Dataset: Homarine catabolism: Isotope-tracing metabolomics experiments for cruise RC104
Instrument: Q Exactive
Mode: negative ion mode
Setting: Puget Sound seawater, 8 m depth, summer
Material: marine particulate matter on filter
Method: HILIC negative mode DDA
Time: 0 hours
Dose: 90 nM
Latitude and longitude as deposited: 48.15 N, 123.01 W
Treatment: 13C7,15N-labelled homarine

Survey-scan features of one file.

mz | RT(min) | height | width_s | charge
61.9952 | 4.01 | 1.7e6 | 4 | -
110.9745 | 4.10 | 2.8e5 | 28 | -
61.9953 | 4.17 | 1.5e6 | 5 | -
82.9528 | 4.19 | 4.9e5 | 84 | -
61.0005 | 4.19 | 1.2e5 | 12 | -
61.0007 | 4.27 | 1.1e5 | 16 | -
61.9870 | 4.38 | 1.2e6 | 26 | -
213.0113 | 4.38 | 9.8e4 | 51 | 2
61.9952 | 4.51 | 1.5e6 | 8 | -
95.9788 | 4.73 | 1.2e5 | 479 | -
214.0809 | 4.75 | 1.3e5 | 14 | -
61.9870 | 4.77 | 2.7e6 | 22 | -
81.0445 | 4.84 | 3.5e5 | 62 | -
134.0460 | 5.04 | 2.8e5 | 29 | 1
61.9953 | 5.06 | 1.7e6 | 5 | -
83.0237 | 5.06 | 4.5e5 | 25 | -
214.0808 | 5.06 | 1.4e5 | 12 | -
61.0004 | 5.08 | 1.4e5 | 10 | -
126.9038 | 5.10 | 3.7e5 | 17 | -
61.0006 | 5.12 | 1.4e5 | 13 | -
106.0397 | 5.15 | 1.5e6 | 25 | -
107.0350 | 5.15 | 2.9e5 | 24 | -
120.0554 | 5.15 | 1.0e5 | 17 | -
145.0508 | 5.15 | 1.0e5 | 24 | -
132.0555 | 5.23 | 1.8e5 | 25 | -
92.0241 | 5.23 | 1.1e5 | 21 | -
61.9951 | 5.26 | 1.9e6 | 52 | -
214.0806 | 5.26 | 1.4e5 | 6 | -
61.0003 | 5.26 | 1.2e5 | 8 | -
61.9870 | 5.28 | 1.3e7 | 41 | 1
209.9483 | 5.30 | 1.3e6 | 34 | 1
61.1149 | 5.30 | 1.1e5 | 13 | -
62.9960 | 5.32 | 1.8e6 | 254 | -
146.9648 | 5.32 | 5.8e5 | 77 | -
61.0167 | 5.41 | 1.2e5 | 9 | -
107.0350 | 5.54 | 2.8e5 | 11 | -
83.0237 | 5.56 | 6.4e5 | 5 | -
81.0445 | 5.56 | 3.7e5 | 27 | -
82.0397 | 5.56 | 1.8e5 | 7 | -
92.0241 | 5.56 | 1.5e5 | 5 | -
145.0509 | 5.56 | 1.1e5 | 9 | -
111.0551 | 5.56 | 9.6e4 | 7 | -
214.0808 | 5.60 | 1.5e5 | 25 | -
61.0007 | 5.73 | 1.6e5 | 17 | -
81.0445 | 5.85 | 3.6e5 | 78 | -
61.9951 | 5.95 | 1.7e6 | 27 | -
61.0167 | 5.95 | 9.5e4 | 13 | -
214.0809 | 6.00 | 1.5e5 | 18 | -
61.9958 | 6.16 | 1.4e5 | 54 | -
61.0008 | 6.39 | 1.1e5 | 11 | -
214.0804 | 6.46 | 1.3e5 | 7 | -
91.0288 | 6.48 | 1.7e5 | 11 | -
214.0803 | 6.56 | 1.4e5 | 11 | -
61.0005 | 6.58 | 1.2e5 | 17 | -
61.1150 | 6.65 | 9.8e4 | 11 | -
89.0231 | 6.78 | 1.7e6 | 30 | 1
214.0809 | 6.84 | 1.3e5 | 20 | -
61.0004 | 6.87 | 1.0e5 | 10 | -
61.0007 | 6.91 | 1.0e5 | 8 | -
61.9951 | 7.02 | 1.5e6 | 13 | -
61.9870 | 7.02 | 1.5e6 | 11 | -
61.9953 | 7.06 | 1.4e6 | 6 | -
107.0350 | 7.12 | 4.0e5 | 25 | -
132.0555 | 7.12 | 1.9e5 | 25 | -
91.0288 | 7.12 | 1.7e5 | 26 | -
145.0508 | 7.12 | 1.1e5 | 16 | -
61.9952 | 7.15 | 1.5e6 | 4 | -
61.0008 | 7.17 | 9.6e4 | 8 | -
81.0445 | 7.19 | 2.6e5 | 161 | -
214.0809 | 7.19 | 1.4e5 | 17 | -
61.9870 | 7.23 | 2.5e6 | 23 | -
61.9951 | 7.23 | 1.5e6 | 8 | -
62.9960 | 7.23 | 1.5e6 | 16 | -
61.0004 | 7.26 | 1.2e5 | 20 | -
91.0288 | 7.28 | 1.5e5 | 9 | -
61.9953 | 7.32 | 1.4e6 | 5 | -
62.9960 | 7.36 | 1.5e6 | 11 | -
61.1150 | 7.43 | 9.8e4 | 12 | -
61.9952 | 7.50 | 1.4e6 | 9 | -
61.0007 | 7.52 | 1.1e5 | 7 | -
130.0861 | 7.54 | 1.1e5 | 40 | -
83.0237 | 7.56 | 4.0e5 | 13 | -
61.0005 | 7.58 | 1.3e5 | 9 | -
214.0810 | 7.70 | 1.5e5 | 47 | -
61.0008 | 7.72 | 1.1e5 | 15 | -
61.9870 | 7.74 | 2.2e6 | 20 | -
61.1148 | 7.83 | 9.4e4 | 13 | -
157.0148 | 7.85 | 9.4e4 | 96 | -
116.0704 | 7.87 | 1.0e5 | 18 | -
178.0711 | 7.90 | 1.4e5 | 14 | -
61.9870 | 7.92 | 2.5e6 | 29 | -
159.0288 | 7.94 | 1.6e5 | 14 | 1
128.0341 | 7.98 | 1.6e6 | 12 | 1
124.9902 | 8.01 | 1.3e6 | 13 | 1
61.0006 | 8.06 | 1.3e5 | 18 | -
106.0397 | 8.26 | 1.7e6 | 16 | 1
109.0394 | 8.26 | 3.9e5 | 17 | 1
107.0350 | 8.26 | 3.8e5 | 15 | 1
132.0555 | 8.26 | 2.3e5 | 19 | 1
91.0288 | 8.26 | 2.2e5 | 17 | 1
145.0508 | 8.26 | 1.4e5 | 11 | -
92.0241 | 8.26 | 1.2e5 | 14 | -
105.0445 | 8.26 | 1.1e5 | 14 | -
82.0285 | 8.26 | 1.1e5 | 12 | -
120.0554 | 8.26 | 1.1e5 | 10 | -
61.9953 | 8.30 | 1.5e6 | 5 | -
136.0392 | 8.37 | 1.1e5 | 19 | -
61.9870 | 8.39 | 3.2e6 | 13 | -
103.9189 | 8.39 | 2.6e5 | 5 | -
74.9925 | 8.48 | 6.2e5 | 47 | -
140.9644 | 8.48 | 1.5e5 | 51 | -
214.0809 | 8.48 | 1.4e5 | 15 | -
61.9953 | 8.52 | 1.4e6 | 6 | -
61.9965 | 8.65 | 1.5e5 | 8 | -
165.8935 | 8.67 | 9.5e4 | 8 | -
61.0004 | 8.72 | 1.3e5 | 25 | -
107.0350 | 8.74 | 2.4e5 | 9 | -
182.8241 | 8.76 | 4.6e5 | 67 | -
180.8261 | 8.79 | 2.3e5 | 67 | -
61.0169 | 8.79 | 1.1e5 | 8 | -
303.6809 | 8.80 | 4.3e5 | 50 | -
178.8432 | 8.82 | 1.8e5 | 39 | -
301.6828 | 8.84 | 3.5e5 | 52 | -
61.9951 | 8.86 | 2.4e6 | 42 | -
305.6789 | 8.86 | 2.3e5 | 50 | -
61.0006 | 8.86 | 2.1e5 | 12 | -
150.0410 | 8.86 | 1.8e5 | 16 | -
61.1150 | 8.86 | 1.8e5 | 7 | -
80.9155 | 8.88 | 1.5e7 | 30 | -
78.9175 | 8.88 | 1.2e7 | 50 | -
140.9181 | 8.88 | 2.7e6 | 54 | 1
264.7362 | 8.88 | 1.5e5 | 13 | 1
262.7383 | 8.88 | 1.1e5 | 15 | -
180.8412 | 8.90 | 1.8e5 | 32 | -
220.7661 | 8.90 | 1.2e5 | 54 | -
304.6800 | 8.92 | 1.2e5 | 54 | -
299.6848 | 8.92 | 1.0e5 | 50 | -
214.0808 | 8.95 | 1.5e5 | 18 | 1
61.9870 | 8.97 | 1.9e6 | 10 | -
61.0005 | 8.97 | 2.0e5 | 8 | -
214.0802 | 9.09 | 1.3e5 | 11 | -
61.9870 | 9.16 | 1.9e6 | 7 | -
61.1149 | 9.16 | 1.0e5 | 7 | -
61.0169 | 9.20 | 1.3e5 | 7 | -
184.8220 | 9.22 | 2.2e5 | 54 | -
61.1150 | 9.22 | 1.3e5 | 6 | -
61.9953 | 9.24 | 2.0e6 | 5 | -
61.0007 | 9.24 | 1.6e5 | 10 | -
214.0804 | 9.26 | 1.5e5 | 20 | 1
107.0431 | 9.28 | 1.0e5 | 13 | -
90.9700 | 9.32 | 4.2e5 | 128 | -
83.0237 | 9.35 | 5.4e5 | 13 | -
109.0394 | 9.35 | 5.0e5 | 13 | -
91.0288 | 9.35 | 3.3e5 | 13 | -
92.0241 | 9.35 | 2.1e5 | 9 | -
145.0508 | 9.35 | 1.9e5 | 12 | -
65.0132 | 9.35 | 1.9e5 | 5 | -
82.0397 | 9.35 | 1.6e5 | 16 | -
82.0284 | 9.35 | 1.5e5 | 10 | -
120.0555 | 9.35 | 1.4e5 | 5 | -
105.0445 | 9.35 | 1.3e5 | 13 | -
136.0505 | 9.35 | 1.2e5 | 5 | -
68.0129 | 9.35 | 1.2e5 | 9 | -
111.0551 | 9.35 | 1.1e5 | 5 | -
124.0504 | 9.35 | 1.0e5 | 13 | -
222.7642 | 9.38 | 2.4e5 | 58 | -
75.9933 | 9.38 | 1.3e5 | 104 | -
61.1150 | 9.40 | 1.1e5 | 10 | -
224.7622 | 9.42 | 2.0e5 | 57 | -
214.0808 | 9.42 | 1.4e5 | 18 | -
74.9925 | 9.44 | 1.0e6 | 93 | -
132.9831 | 9.44 | 1.9e5 | 38 | -
61.0006 | 9.44 | 1.7e5 | 12 | -
61.0168 | 9.44 | 1.0e5 | 7 | -
61.9870 | 9.49 | 2.4e6 | 11 | -
106.0398 | 9.49 | 1.7e6 | 19 | -
107.0350 | 9.49 | 4.6e5 | 14 | -
296.6857 | 9.49 | 4.2e5 | 40 | -
294.6879 | 9.49 | 4.1e5 | 46 | -
132.0555 | 9.49 | 2.7e5 | 16 | -
145.0509 | 9.49 | 1.8e5 | 15 | -
250.7385 | 9.49 | 1.6e5 | 14 | -
292.6900 | 9.49 | 1.4e5 | 48 | -
131.0351 | 9.49 | 1.2e5 | 9 | -
298.6840 | 9.49 | 1.2e5 | 51 | -
121.0507 | 9.49 | 9.7e4 | 15 | -
252.7360 | 9.51 | 9.6e4 | 12 | -
76.9900 | 9.53 | 1.5e5 | 99 | -
114.0548 | 9.55 | 1.0e5 | 20 | -
178.8145 | 9.59 | 1.1e5 | 23 | -
257.7333 | 9.59 | 1.1e5 | 14 | -
152.9948 | 9.59 | 1.1e5 | 47 | -
204.7908 | 9.64 | 1.0e5 | 15 | -
206.7884 | 9.68 | 1.1e5 | 16 | -
209.9484 | 9.70 | 3.9e5 | 15 | 1
197.8072 | 9.70 | 3.9e5 | 27 | 1
195.8101 | 9.70 | 2.7e5 | 30 | -
214.0799 | 9.70 | 1.0e5 | 27 | -
199.8598 | 9.74 | 9.5e4 | 18 | -
136.8905 | 9.76 | 9.4e4 | 109 | -
